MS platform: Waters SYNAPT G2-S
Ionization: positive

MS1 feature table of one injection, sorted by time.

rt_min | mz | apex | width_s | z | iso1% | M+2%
14.92 | 761.8967 | 5.6e3 | 21 | 2 | 65 | -
14.92 | 829.2431 | 5.5e3 | 54 | - | - | -
14.92 | 613.1561 | 5.4e3 | 33 | - | - | -
14.92 | 689.2774 | 4.6e3 | 26 | - | - | -
14.92 | 817.5949 | 4.1e3 | 25 | - | - | -
14.92 | 830.8707 | 3.7e3 | 38 | - | - | -
14.92 | 817.4986 | 3.3e3 | 33 | - | - | -
14.92 | 846.6594 | 3.0e3 | 25 | - | - | -
14.92 | 816.0592 | 3.0e3 | 38 | - | - | -
14.92 | 820.4241 | 2.9e3 | 59 | - | - | -
14.92 | 793.9002 | 2.9e3 | 30 | - | - | -
14.92 | 836.2074 | 2.6e3 | 26 | - | - | -
15.00 | 819.1384 | 3.7e3 | 30 | - | - | -
15.00 | 788.4004 | 3.3e3 | 30 | - | - | -
15.00 | 821.2423 | 2.8e3 | 25 | - | - | -
15.06 | 508.7563 | 8.5e3 | 35 | 2 | 62 | -
15.06 | 527.7337 | 4.0e3 | 21 | - | - | -
15.06 | 519.7468 | 2.0e3 | 21 | - | - | -
15.12 | 317.2171 | 7.8e3 | 21 | - | - | -
15.12 | 666.3283 | 2.2e3 | 26 | - | - | -
15.20 | 827.9118 | 5.1e3 | 17 | - | - | -
15.20 | 828.0805 | 3.3e3 | 24 | - | - | -
15.20 | 709.9272 | 2.7e3 | 22 | - | - | -
15.20 | 412.2467 | 2.3e3 | 29 | - | - | -
15.20 | 753.8071 | 2.2e3 | 17 | - | - | -
15.20 | 538.7241 | 1.7e3 | 21 | - | - | -
15.20 | 308.2164 | 1.6e3 | 29 | - | - | -
15.27 | 451.7360 | 3.3e3 | 22 | - | - | -
15.27 | 299.1889 | 1.8e3 | 21 | - | - | -
15.27 | 166.1074 | 1.6e3 | 37 | - | - | -
15.27 | 241.2346 | 1.5e3 | 29 | - | - | -
15.35 | 832.2368 | 8.5e4 | 29 | 1 | 79 | 67
15.35 | 118.0862 | 3.2e3 | 58 | - | - | -
15.35 | 193.1310 | 2.3e3 | 42 | - | - | -
15.49 | 100.0756 | 2.6e3 | 46 | - | - | -
15.49 | 381.2489 | 1.6e3 | 62 | - | - | -
15.55 | 246.1807 | 4.0e4 | 46 | 1 | 12 | -
15.55 | 486.5004 | 1.5e3 | 66 | - | - | -
15.61 | 284.1363 | 2.2e3 | 46 | - | - | -
15.69 | 355.0688 | 3.4e4 | 172 | 1 | 31 | 22
15.69 | 281.0503 | 2.4e4 | 172 | 1 | 28 | 18
15.69 | 341.0168 | 1.8e4 | 123 | 1 | 33 | 20
15.69 | 429.0867 | 1.2e4 | 110 | 1 | 41 | 28
15.69 | 415.0350 | 1.0e4 | 176 | 1 | 38 | 30
15.69 | 503.1050 | 5.7e3 | 120 | 1 | 47 | 34
15.69 | 827.6491 | 5.6e3 | 24 | 1 | 53 | -
15.69 | 813.6307 | 5.4e3 | 20 | 1 | 38 | -
15.69 | 266.9984 | 5.2e3 | 107 | - | - | -
15.69 | 801.6319 | 5.0e3 | 24 | 1 | 58 | -
15.69 | 326.9650 | 3.9e3 | 86 | 1 | 35 | 21
15.69 | 787.6168 | 3.8e3 | 25 | 1 | 46 | -
15.69 | 775.6168 | 3.0e3 | 24 | 1 | 35 | -
15.69 | 839.6451 | 2.8e3 | 29 | - | - | -
15.69 | 268.9777 | 2.7e3 | 71 | 1 | 24 | -
15.69 | 780.7033 | 2.6e3 | 20 | 1 | 35 | -
15.69 | 840.6479 | 2.5e3 | 20 | - | - | -
15.69 | 761.6019 | 2.4e3 | 20 | 1 | 47 | -
15.69 | 324.9856 | 2.0e3 | 69 | 1 | 35 | -
15.69 | 209.0113 | 1.8e3 | 66 | - | - | -
15.69 | 297.0452 | 1.6e3 | 181 | - | - | -
15.69 | 799.6140 | 1.6e3 | 25 | - | - | -
15.69 | 237.0788 | 1.5e3 | 91 | - | - | -
15.75 | 841.6634 | 1.0e4 | 25 | 1 | 45 | -
15.75 | 815.6487 | 1.0e4 | 22 | 1 | 49 | -
15.75 | 789.6319 | 7.8e3 | 25 | 1 | 41 | 17
15.75 | 834.7533 | 3.1e3 | 34 | 1 | 74 | -
15.75 | 768.7045 | 2.2e3 | 29 | 1 | 53 | -
15.75 | 806.7188 | 2.1e3 | 29 | 1 | 66 | -
15.83 | 829.6635 | 1.0e4 | 25 | 1 | 53 | -
15.83 | 803.6484 | 7.5e3 | 25 | 1 | 54 | 24
15.83 | 808.7338 | 5.6e3 | 24 | 1 | 45 | -
15.83 | 820.7343 | 4.8e3 | 25 | 1 | 54 | -
15.83 | 782.7185 | 4.4e3 | 20 | 1 | 51 | -
15.83 | 794.7181 | 4.1e3 | 29 | 1 | 56 | -
15.83 | 400.9829 | 2.1e3 | 66 | 1 | 34 | -
15.83 | 847.7543 | 1.7e3 | 20 | - | - | -
15.83 | 509.4545 | 1.6e3 | 25 | 1 | 38 | -
15.83 | 267.9982 | 1.5e3 | 57 | - | - | -
15.89 | 843.6787 | 1.5e4 | 29 | 1 | 46 | -
15.89 | 817.6634 | 1.3e4 | 24 | 1 | 55 | 21
15.89 | 822.7506 | 7.5e3 | 25 | 1 | 65 | -
15.89 | 796.7332 | 6.9e3 | 25 | 1 | 62 | 17
15.89 | 523.4686 | 3.7e3 | 32 | 1 | 43 | -
15.89 | 816.6415 | 3.0e3 | 29 | - | - | -
15.89 | 549.4846 | 3.0e3 | 32 | 1 | 43 | -
15.89 | 223.0630 | 2.7e3 | 103 | - | - | -
15.89 | 489.0528 | 2.4e3 | 120 | - | - | -
15.89 | 371.0634 | 2.2e3 | 206 | - | - | -
15.89 | 575.4982 | 1.7e3 | 32 | 1 | 54 | -
15.89 | 601.5150 | 1.6e3 | 25 | - | - | -
15.89 | 563.5000 | 1.5e3 | 37 | 1 | 55 | -
15.89 | 208.0323 | 1.5e3 | 58 | - | - | -
15.89 | 846.7457 | 1.5e3 | 29 | - | - | -
15.97 | 831.6785 | 1.4e4 | 25 | 1 | 50 | 22
15.97 | 810.7497 | 8.0e3 | 29 | 1 | 49 | 16
15.97 | 836.7652 | 6.1e3 | 25 | 1 | 54 | -
15.97 | 848.7668 | 6.1e3 | 29 | 1 | 63 | -
15.97 | 537.4844 | 4.3e3 | 32 | 1 | 36 | -
15.97 | 603.5277 | 2.7e3 | 29 | 1 | 33 | -
15.97 | 371.1005 | 1.6e3 | 90 | 1 | 36 | -
